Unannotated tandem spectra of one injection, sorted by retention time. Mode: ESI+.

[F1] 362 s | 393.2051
136.0561	5
144.1652	5
150.0212	5
160.7958	7
229.1123	6
232.0592	5
238.0216	5
258.8928	6
264.7057	4
277.0880	5
297.7974	4
301.9022	5
322.8121	5
330.1124	5
357.0393	6
360.8933	4
374.8804	5
393.2076	100

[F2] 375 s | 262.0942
136.0753	5
143.9991	11
152.0123	7
165.8525	5
168.8444	7
175.0506	7
188.0447	6
203.0382	8
203.0751	5
211.0252	5
217.0767	31
218.0744	6
219.0901	10
220.0912	7
220.9259	6
245.0650	14
260.0695	6
262.0958	100

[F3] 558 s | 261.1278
85.0312	8
117.9638	8
124.9718	8
136.0776	8
143.9956	15
148.8555	7
189.0066	7
206.8048	6
219.0896	6
222.9749	7
228.0621	7
229.1243	8
241.8723	7
258.2495	7
258.7391	7
261.1292	100

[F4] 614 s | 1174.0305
88.0717	9
253.0412	100
253.0797	9
253.1707	5
254.0417	34
255.0370	11
837.5201	8
891.1497	8
899.7144	9
943.9822	10
1049.0131	7
1085.6210	8

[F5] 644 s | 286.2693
90.0174	3
96.0682	4
100.0752	7
106.0845	3
116.9393	3
118.0829	4
126.9197	4
169.1265	3
171.9466	5
175.0849	3
201.1764	3
217.8805	4
247.9495	3
252.8755	4
268.2615	100
269.2653	20
279.0231	4
286.2715	79

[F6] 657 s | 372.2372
204.8776	8
224.0316	7
237.1353	5
267.8794	5
279.2861	5
324.9080	5
328.1941	5
336.8918	6
346.9279	4
352.7653	5
356.2079	9
357.2125	10
357.2193	6
358.2255	4
361.1813	4
370.2363	5
372.2427	100

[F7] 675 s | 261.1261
94.0209	5
97.0871	5
97.1009	4
116.9047	5
117.9551	4
193.0753	5
205.1137	5
208.0143	4
218.0683	5
239.1374	4
244.0284	4
259.1333	14
261.1295	100

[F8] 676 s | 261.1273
109.0965	5
175.0059	5
176.9624	6
205.0170	8
234.1682	5
259.1335	12
259.2614	7
261.1305	100

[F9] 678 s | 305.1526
176.8990	56
179.8711	64
215.8991	56
243.0969	52
247.9152	48
262.8602	43
265.9023	54
274.1474	94
285.8065	46
298.9082	49
303.1870	51
303.2610	100
303.2910	72

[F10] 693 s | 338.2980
189.9082	6
226.1666	6
239.1686	6
240.1885	6
249.1734	5
263.0312	7
270.8617	7
278.0233	5
280.2114	6
295.1212	6
309.7794	5
323.1487	8
336.2234	6
338.3008	100

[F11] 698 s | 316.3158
112.8877	17
139.1457	17
163.1059	16
170.8235	17
174.8927	14
182.1740	16
186.8457	14
227.8849	16
236.8777	16
254.2828	15
255.2676	15
291.8986	16
296.2936	47
297.2929	49
298.3063	15
307.9848	14
311.8989	15
314.3015	100

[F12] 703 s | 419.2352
187.0634	4
253.9910	6
258.9557	7
309.1282	6
321.1089	6
377.2120	5
411.3308	5
419.2364	100

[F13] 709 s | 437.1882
183.2126	7
248.1065	6
250.7691	6
253.0278	6
258.8773	6
270.2726	7
323.0237	7
334.2921	7
358.3499	6
360.9204	6
371.0295	6
375.8605	6
393.8204	6
407.8387	6
411.2141	6
416.2057	6
435.1273	6
437.1902	100

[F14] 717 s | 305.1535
164.0303	7
173.8733	7
176.9231	9
182.8924	7
204.8665	7
221.9632	8
237.8564	8
248.1538	7
249.1048	9
261.3171	8
265.9092	10
279.1467	8
282.9104	9
286.9218	7
289.8388	9
303.1283	7
303.1974	8
305.1561	100

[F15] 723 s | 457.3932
112.0805	2
116.0706	9
135.1172	4
151.0567	2
158.0779	4
282.2740	2
320.1143	2
322.1795	3
322.9195	2
336.3181	2
354.3254	2
381.3121	4
391.9183	3
398.3263	2
401.3126	3
432.6763	2
444.4723	3
457.3998	100

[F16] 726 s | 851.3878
162.0245	6
206.9305	6
246.0722	6
303.1239	7
413.0110	5
417.7937	6
437.1212	6
437.1950	100
438.1958	20
439.1914	16
531.9763	6
638.6155	5
694.0092	5
742.6152	5
772.7798	5
788.7971	5

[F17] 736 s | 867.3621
125.0409	3
138.0818	3
212.1892	3
275.8933	2
314.6749	3
319.3243	2
340.1984	2
415.2961	3
417.0299	2
434.8652	3
437.1814	6
438.2062	2
453.1672	100
454.1686	28
455.1689	12
481.2661	2
520.8484	2
775.8162	2

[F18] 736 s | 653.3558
107.0872	3
213.8595	3
249.8965	3
261.1653	3
303.1203	3
319.8509	3
395.1324	3
425.2152	3
433.3971	4
433.8945	3
437.1902	100
438.0337	4
438.1920	51
438.2878	3
438.3962	4
439.1986	12
440.2039	5
537.2834	3

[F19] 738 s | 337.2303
214.8181	6
239.1570	3
267.2082	5
269.0007	4
270.9727	5
274.0877	6
274.8956	4
334.7793	5
335.2172	4
337.2333	100

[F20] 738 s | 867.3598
223.1294	1
270.9433	1
300.0547	1
354.0331	2
430.2079	2
433.0529	2
437.1904	3
442.1211	2
444.5392	1
450.1719	1
453.1647	100
453.7270	2
454.1695	31
455.1665	16
456.1687	6
456.5226	2
687.0065	1
756.7413	2

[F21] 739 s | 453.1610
125.1078	10
130.1239	7
281.1352	6
304.8841	7
329.2419	7
355.1618	7
411.0364	8
451.2588	7
453.1656	100

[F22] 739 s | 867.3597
183.7869	2
218.9187	2
265.9608	2
286.1499	2
307.3811	2
335.7529	2
357.2805	2
373.9912	2
408.1964	2
435.1147	2
437.1897	2
451.8973	2
452.2993	2
453.1663	100
454.1696	36
455.1643	20
456.1773	3
775.7061	2

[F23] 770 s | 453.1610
200.1443	7
305.0227	9
346.3196	7
395.2509	8
420.2306	7
436.3563	10
436.5018	6
453.1650	100

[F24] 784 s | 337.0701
67.9857	3
121.0974	4
123.1165	3
129.9899	2
166.1680	3
169.0229	2
185.1627	2
224.8753	2
227.1404	3
233.7330	3
239.1654	2
240.1761	3
266.9970	2
273.7651	3
278.7771	3
297.1728	3
335.1402	3
337.0735	100

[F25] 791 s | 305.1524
117.1244	35
134.9215	24
205.0938	33
210.8773	25
238.8974	25
238.9190	28
241.1578	23
263.9067	25
265.8610	23
266.9545	33
287.2312	24
294.1675	23
302.2619	25
303.1390	100

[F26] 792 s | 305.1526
47.0681	15
131.1635	13
186.9764	15
198.0298	17
233.0944	13
238.9070	13
245.9103	12
251.0211	12
257.8916	13
262.8665	11
263.8937	18
267.2118	12
269.1218	15
274.7837	13
283.8581	11
288.9308	11
303.1358	100

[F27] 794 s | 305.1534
157.0895	4
178.9830	4
184.8837	4
205.0795	7
208.8765	4
209.0002	4
221.9921	4
232.9696	5
241.1485	5
244.8749	4
245.1210	4
247.1382	4
247.1601	4
263.9095	4
266.1226	4
303.1355	18
303.1900	5
305.1542	100

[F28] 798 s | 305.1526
87.0992	5
129.0565	5
154.9514	7
167.8010	5
182.8891	6
183.0695	5
235.1468	5
241.8754	5
242.1355	6
245.2083	6
245.8507	6
249.8962	5
258.8863	5
262.8565	9
280.8672	6
284.9285	7
286.8940	5
305.1545	100

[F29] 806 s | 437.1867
132.0382	67
140.0631	56
156.0041	56
178.1456	56
259.0792	59
270.9898	67
273.8512	65
294.6806	57
320.9417	52
323.1741	58
381.3236	54
383.3165	96
395.2280	58
411.8401	83
416.2587	61
421.3587	95
422.3508	62
422.3745	100

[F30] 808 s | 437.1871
127.0745	8
160.9852	8
184.8893	9
192.1280	8
229.0371	8
270.2754	8
271.1892	7
310.1577	8
340.1874	8
358.3607	8
361.3473	7
366.2484	8
421.3658	24
434.7033	10
434.7786	7
435.2629	7
435.3592	9
437.1920	100

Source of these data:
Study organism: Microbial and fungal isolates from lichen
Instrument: maXis
Material: agar culture extract
Dataset: Lichen isolates
